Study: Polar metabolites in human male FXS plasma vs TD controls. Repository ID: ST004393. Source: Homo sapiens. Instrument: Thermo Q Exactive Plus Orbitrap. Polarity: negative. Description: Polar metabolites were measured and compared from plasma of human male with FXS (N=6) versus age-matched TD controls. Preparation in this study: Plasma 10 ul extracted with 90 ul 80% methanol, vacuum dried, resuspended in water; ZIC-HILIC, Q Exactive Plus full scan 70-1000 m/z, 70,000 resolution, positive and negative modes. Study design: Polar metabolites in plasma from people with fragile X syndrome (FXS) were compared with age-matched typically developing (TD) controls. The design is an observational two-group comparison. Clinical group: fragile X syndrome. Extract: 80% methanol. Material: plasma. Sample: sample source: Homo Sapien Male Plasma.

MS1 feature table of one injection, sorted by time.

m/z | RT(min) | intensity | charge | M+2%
195.905 | 6.96 | 8.5e4 | - | -
113.023 | 6.98 | 6.9e5 | - | -
114.018 | 6.98 | 4.3e5 | - | -
94.976 | 6.98 | 1.6e5 | - | -
200.057 | 6.98 | 1.5e5 | - | -
203.057 | 6.98 | 1.0e5 | - | -
134.972 | 6.98 | 9.1e4 | - | -
124.006 | 6.98 | 9.1e4 | - | -
78.973 | 6.98 | 8.3e4 | - | -
139.039 | 6.98 | 7.1e4 | - | -
217.083 | 7.01 | 3.6e5 | - | -
262.515 | 7.01 | 2.7e5 | - | -
157.086 | 7.01 | 1.1e5 | - | -
173.997 | 7.01 | 1.1e5 | - | -
143.070 | 7.01 | 8.9e4 | - | -
121.039 | 7.03 | 5.6e5 | - | -
90.970 | 7.03 | 2.8e5 | - | -
137.034 | 7.03 | 2.3e5 | - | -
182.046 | 7.03 | 9.2e4 | - | -
115.050 | 7.03 | 6.9e4 | - | -
247.093 | 7.03 | 6.7e4 | - | -
349.003 | 7.06 | 3.4e5 | 1 | 6
386.973 | 7.06 | 2.1e5 | - | -
269.063 | 7.06 | 2.0e5 | 1 | -
175.024 | 7.06 | 1.1e5 | - | -
167.034 | 7.06 | 9.2e4 | - | -
136.998 | 7.06 | 7.3e4 | - | -
167.008 | 7.08 | 9.5e4 | - | -
127.039 | 7.08 | 9.4e4 | - | -
171.077 | 7.08 | 8.4e4 | - | -
154.959 | 7.08 | 8.1e4 | - | -
308.995 | 7.08 | 1.6e5 | - | -
166.012 | 7.10 | 6.2e5 | - | -
180.999 | 7.10 | 4.5e5 | - | -
167.012 | 7.10 | 4.0e5 | - | -
165.005 | 7.10 | 3.9e5 | - | -
243.062 | 7.10 | 1.7e5 | - | -
167.010 | 7.10 | 1.5e5 | - | -
167.090 | 7.10 | 1.1e5 | - | -
238.007 | 7.10 | 1.1e5 | - | -
144.029 | 7.10 | 1.0e5 | - | -
525.035 | 7.11 | 8.0e5 | 1 | 4
303.058 | 7.11 | 6.9e5 | 1 | -
167.027 | 7.13 | 2.6e5 | - | -
334.992 | 7.13 | 2.2e5 | - | -
167.033 | 7.13 | 1.1e5 | - | -
185.111 | 7.13 | 1.0e5 | - | -
169.020 | 7.13 | 7.0e4 | - | -
165.066 | 7.13 | 7.0e4 | - | -
228.995 | 7.13 | 6.7e4 | - | -
182.031 | 7.15 | 6.8e5 | - | -
78.917 | 7.15 | 6.5e5 | - | -
239.003 | 7.15 | 5.2e5 | - | -
167.027 | 7.15 | 5.2e5 | - | -
124.014 | 7.15 | 3.7e5 | - | -
222.098 | 7.15 | 2.4e5 | - | -
165.018 | 7.15 | 2.1e5 | - | -
455.081 | 7.15 | 1.9e5 | - | -
278.070 | 7.15 | 1.5e5 | 1 | -
297.022 | 7.15 | 1.4e5 | - | -
120.019 | 7.15 | 1.3e5 | - | -
173.008 | 7.15 | 1.1e5 | - | -
155.035 | 7.15 | 1.0e5 | - | -
290.088 | 7.15 | 6.9e4 | - | -
316.981 | 7.15 | 1.9e5 | 1 | 8
167.014 | 7.17 | 7.0e5 | - | -
80.964 | 7.17 | 5.9e5 | - | -
133.051 | 7.17 | 5.5e5 | - | -
189.002 | 7.17 | 5.3e5 | - | -
183.015 | 7.17 | 2.3e5 | - | -
173.092 | 7.17 | 2.2e5 | - | -
139.025 | 7.17 | 1.8e5 | - | -
167.088 | 7.17 | 1.7e5 | - | -
166.951 | 7.17 | 1.7e5 | - | -
112.998 | 7.17 | 1.6e5 | - | -
134.071 | 7.17 | 1.3e5 | - | -
493.213 | 7.17 | 1.2e5 | - | -
87.019 | 7.17 | 1.1e5 | - | -
79.956 | 7.17 | 1.0e5 | - | -
199.010 | 7.17 | 9.9e4 | - | -
96.019 | 7.17 | 8.1e4 | - | -
204.088 | 7.17 | 8.0e4 | - | -
131.090 | 7.17 | 7.8e4 | - | -
117.054 | 7.17 | 7.6e4 | - | -
123.030 | 7.17 | 7.5e4 | - | -
138.019 | 7.17 | 7.2e4 | - | -
91.029 | 7.20 | 8.1e5 | - | -
103.002 | 7.20 | 1.5e5 | - | -
158.035 | 7.20 | 8.4e4 | - | -
479.197 | 7.20 | 1.2e5 | 1 | -
96.976 | 7.22 | 8.1e5 | - | -
167.013 | 7.22 | 5.8e5 | - | -
163.024 | 7.22 | 1.7e5 | - | -
547.043 | 7.23 | 1.7e5 | - | -
541.025 | 7.23 | 7.2e4 | - | -
102.055 | 7.25 | 7.5e5 | - | -
253.884 | 7.25 | 1.8e5 | - | -
258.982 | 7.25 | 1.5e5 | - | -
164.038 | 7.25 | 8.1e4 | - | -
167.003 | 7.25 | 7.8e4 | - | -
